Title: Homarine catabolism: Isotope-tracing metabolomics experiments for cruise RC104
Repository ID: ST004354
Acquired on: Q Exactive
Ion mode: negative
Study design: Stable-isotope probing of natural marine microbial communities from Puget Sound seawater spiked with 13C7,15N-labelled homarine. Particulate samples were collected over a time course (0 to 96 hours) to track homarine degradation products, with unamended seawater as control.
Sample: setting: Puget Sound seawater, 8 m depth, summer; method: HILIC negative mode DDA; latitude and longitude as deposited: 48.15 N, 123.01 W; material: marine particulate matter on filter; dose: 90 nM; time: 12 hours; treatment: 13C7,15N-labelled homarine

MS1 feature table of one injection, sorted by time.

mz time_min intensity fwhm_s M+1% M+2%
61.0168 18.26 1.3e5 8 - -
214.0805 18.30 1.2e5 23 - -
163.0616 18.35 1.0e5 60 - -
145.0509 18.46 1.9e5 11 - -
61.0168 18.50 1.0e5 13 - -
61.0007 18.52 1.3e5 23 - -
61.9870 18.62 8.6e5 11 - -
214.0807 18.66 1.2e5 20 - -
61.9870 18.72 8.4e5 12 - -
61.0005 18.74 1.1e5 12 - -
145.0509 18.77 1.6e5 17 9 -
214.0807 18.77 1.3e5 19 - -
61.0168 18.81 1.1e5 12 - -
61.9870 18.90 8.2e5 14 - -
61.1150 18.90 9.4e4 10 - -
61.0007 18.94 1.1e5 10 - -
61.0168 18.99 1.2e5 9 - -
131.0351 18.99 1.0e5 9 - -
214.0807 19.12 1.3e5 22 - -
61.0005 19.16 1.2e5 14 - -
61.1150 19.18 9.8e4 11 - -
61.0007 19.24 1.4e5 6 - -
61.0168 19.24 1.3e5 7 - -
61.0005 19.35 1.3e5 15 - -
132.0555 19.37 2.7e5 31 - -
131.0351 19.39 1.2e5 19 - -
61.0008 19.52 1.1e5 8 - -
214.0809 19.58 1.3e5 14 - -
61.9870 19.61 7.8e5 10 - -
91.0288 19.63 4.0e5 56 - -
131.0351 19.65 1.3e5 9 9 -
66.0084 19.67 8.8e4 11 - -
94.9917 19.71 2.6e5 107 - -
214.0809 19.78 1.3e5 12 - -
214.0809 19.88 1.2e5 9 - -
61.0007 19.91 1.1e5 17 - -
61.9870 19.95 8.0e5 16 - -
61.9870 20.04 7.6e5 5 - -
95.0238 20.04 1.2e5 62 - -
214.0800 20.04 1.0e5 12 - -
131.0351 20.10 1.4e5 12 - -
214.0809 20.19 1.2e5 12 - -
61.9870 20.25 7.6e5 19 - -
214.0802 20.36 1.2e5 18 - -
82.0285 20.38 1.8e5 48 - -
61.0005 20.40 1.4e5 56 - -
61.0007 20.47 1.2e5 9 - -
61.9870 20.51 7.4e5 10 - -
81.0445 20.51 2.3e5 108 6 -
66.0084 20.51 8.8e4 6 - -
132.0556 20.53 3.4e5 58 - -
131.0351 20.53 1.5e5 25 - -
61.9953 20.79 1.6e6 5 - -
61.0008 20.84 1.2e5 19 - -
61.9870 20.90 7.0e5 11 - -
214.0808 20.94 1.1e5 18 - -
171.0667 20.99 9.4e4 21 - -
61.9870 21.07 7.1e5 9 - -
76.9900 21.07 3.3e5 124 - -
61.0005 21.07 1.4e5 18 - -
61.1150 21.07 8.9e4 7 - -
214.0806 21.09 1.2e5 10 - -
61.0167 21.09 9.8e4 14 - -
61.9870 21.18 7.5e5 18 - -
94.9917 21.20 3.2e5 115 - -
66.0084 21.20 1.2e5 5 - -
65.9972 21.20 1.1e5 18 - -
214.0809 21.29 1.1e5 12 - -
61.1149 21.44 1.2e5 5 - -
61.0170 21.44 1.2e5 10 - -
61.9870 21.46 8.9e5 15 - -
213.0743 21.46 2.3e5 522 - -
214.0799 21.46 1.6e5 21 14 -
68.0128 21.51 2.6e5 8 - -
74.0234 21.51 9.9e4 82 - -
133.0508 21.53 1.3e5 18 - -
93.0081 21.53 1.2e5 12 - -
214.0808 21.57 1.8e5 20 - -
61.0165 21.60 9.5e4 7 - -
61.1150 21.64 1.1e5 14 - -
61.0007 21.66 1.8e5 14 - -
61.9870 21.74 7.8e5 7 - -
61.0005 21.76 1.6e5 16 - -
61.9870 21.83 7.2e5 9 - -
132.0555 21.85 4.2e5 49 - -
214.0809 22.00 1.3e5 13 - -
61.0168 22.00 1.2e5 8 - -
61.0167 22.13 1.2e5 8 - -
61.1149 22.15 1.1e5 4 - -
100.9843 22.18 1.2e5 458 - -
61.9870 22.23 8.6e5 20 - -
132.0555 22.27 6.0e5 22 - -
131.0351 22.27 2.2e5 32 - -
110.0347 22.27 2.2e5 29 - -
61.0006 22.37 1.6e5 26 - -
61.1150 22.37 1.1e5 20 - -
214.0804 22.41 1.5e5 21 - -
61.0167 22.49 1.2e5 17 - -
61.9870 22.56 7.3e5 17 - -
214.0808 22.62 1.4e5 18 - -
61.0007 22.75 1.4e5 18 - -
214.0805 22.77 1.2e5 14 - -
61.9870 22.84 6.8e5 10 - -
255.2326 22.84 2.7e5 5 - -
107.0238 22.86 4.0e5 24 - -
214.0803 22.92 1.1e5 19 - -
94.9917 22.99 4.9e5 99 - -
131.0351 23.01 2.4e5 43 - -
61.0005 23.03 1.6e5 17 - -
96.9588 23.09 6.4e5 15 - -
61.0168 23.13 1.0e5 13 - -
61.1150 23.18 1.3e5 16 - -
132.9832 23.20 9.1e5 524 - -
61.0007 23.20 1.8e5 11 - -
61.9870 23.22 7.2e5 13 - -
75.9933 23.22 3.7e5 268 - -
133.9839 23.23 2.0e5 510 - -
180.9572 23.25 9.7e4 19 - -
148.9608 23.27 4.6e5 537 13 -
61.0169 23.27 1.6e5 8 - -
74.9925 23.29 3.0e6 565 13 16
61.0004 23.31 2.0e5 17 - -
134.9807 23.33 2.4e5 101 - -
107.0238 23.36 7.0e5 20 - -
132.0555 23.36 6.5e5 49 - -
190.9741 23.38 1.9e5 525 - -
206.9517 23.42 1.5e5 519 - -
90.9700 23.46 2.8e6 571 - -
94.9917 23.50 4.9e5 64 - -
61.1150 23.50 1.2e5 6 - -
97.0394 23.52 5.4e5 22 - -
61.0007 23.53 2.2e5 5 - -
131.0351 23.60 3.3e5 39 7 -
107.0238 23.62 1.0e6 14 - -
96.9588 23.64 4.3e5 4 - -
61.1150 23.64 1.9e5 5 - -
61.0167 23.64 1.8e5 4 - -
145.0508 23.67 6.1e5 78 - -
61.0004 23.67 2.0e5 9 - -
74.0234 23.76 6.9e5 18 - -
61.0167 23.81 1.8e5 5 - -
177.0772 23.81 1.6e5 47 - -
61.0167 23.86 2.7e5 3 - -
143.0451 23.86 1.4e5 23 - -
61.0171 23.90 1.4e5 6 - -
74.0234 23.93 8.0e5 14 - -
61.1149 23.93 1.5e5 12 - -
122.0235 23.95 1.0e5 44 - -
61.0007 24.03 2.2e5 19 - -
131.0351 24.07 3.3e5 4 - -
153.0295 24.07 2.1e5 35 - -
157.0509 24.07 1.9e5 97 - -
61.0167 24.07 1.5e5 6 - -
89.9796 24.07 9.6e4 49 - -
116.0340 24.08 1.6e5 32 - -
61.1150 24.10 1.4e5 13 - -
74.0234 24.12 1.0e6 7 - -
107.0431 24.15 2.5e5 71 - -
162.0299 24.15 1.5e5 55 - -
61.0167 24.16 2.2e5 4 - -
83.9928 24.16 1.5e5 50 - -
131.0351 24.18 3.0e5 10 - -
61.0168 24.20 2.4e5 7 - -
61.1150 24.22 1.6e5 4 - -
100.0027 24.25 4.7e5 36 - -
153.0295 24.25 2.8e5 23 - -
61.0005 24.25 2.6e5 14 - -
61.1150 24.30 1.7e5 6 - -
172.9759 24.30 1.2e5 27 - -
61.0168 24.34 2.2e5 4 - -
194.0563 24.34 1.4e5 47 - -
131.0351 24.35 3.6e5 14 - -
141.9653 24.35 1.1e5 37 - -
176.0456 24.41 2.3e5 56 - -
61.0167 24.44 3.3e5 4 - -
114.9850 24.46 1.2e5 32 - -
139.0137 24.53 1.9e5 54 - -
135.0188 24.62 4.5e5 50 - -
61.0362 24.62 1.3e5 14 - -
196.9350 24.62 1.1e5 19 - -
189.9577 24.62 9.3e4 30 - -
150.0298 24.65 6.6e5 61 - -
153.0295 24.65 3.4e5 17 - -
106.0158 24.65 1.5e5 6 - -
80.0129 24.65 1.0e5 32 - -
65.9972 24.66 1.4e6 66 - -
123.0188 24.66 8.3e5 50 - -
131.0351 24.66 3.4e5 13 - -
162.0299 24.66 2.1e5 12 - -
122.0235 24.66 1.4e5 29 - -
218.0678 24.66 9.4e4 43 - -
126.0661 24.66 8.8e4 8 - -
169.0245 24.68 9.2e4 15 - -
61.0008 24.70 4.2e5 19 - -
61.0167 24.72 4.1e5 4 - -
89.0231 24.74 1.1e5 21 - -
151.0251 24.76 1.1e5 33 - -
131.0351 24.77 3.2e5 8 - -
148.0142 24.77 9.3e4 25 - -
80.9639 24.79 4.2e5 89 - -
131.0448 24.82 1.1e5 9 - -
118.0034 24.82 9.4e4 46 - -
114.0296 24.83 9.5e4 11 - -
100.9979 24.85 8.7e5 5 - -
174.0664 24.85 1.2e5 29 - -
216.0885 24.87 1.1e5 24 - -
77.0132 24.87 9.3e4 26 - -
523.8195 24.87 9.2e4 9 - -
185.0461 24.87 9.1e4 35 - -
61.0166 24.90 6.1e5 5 - -
61.0167 24.93 5.6e5 7 - -
157.0609 24.93 1.2e5 7 - -
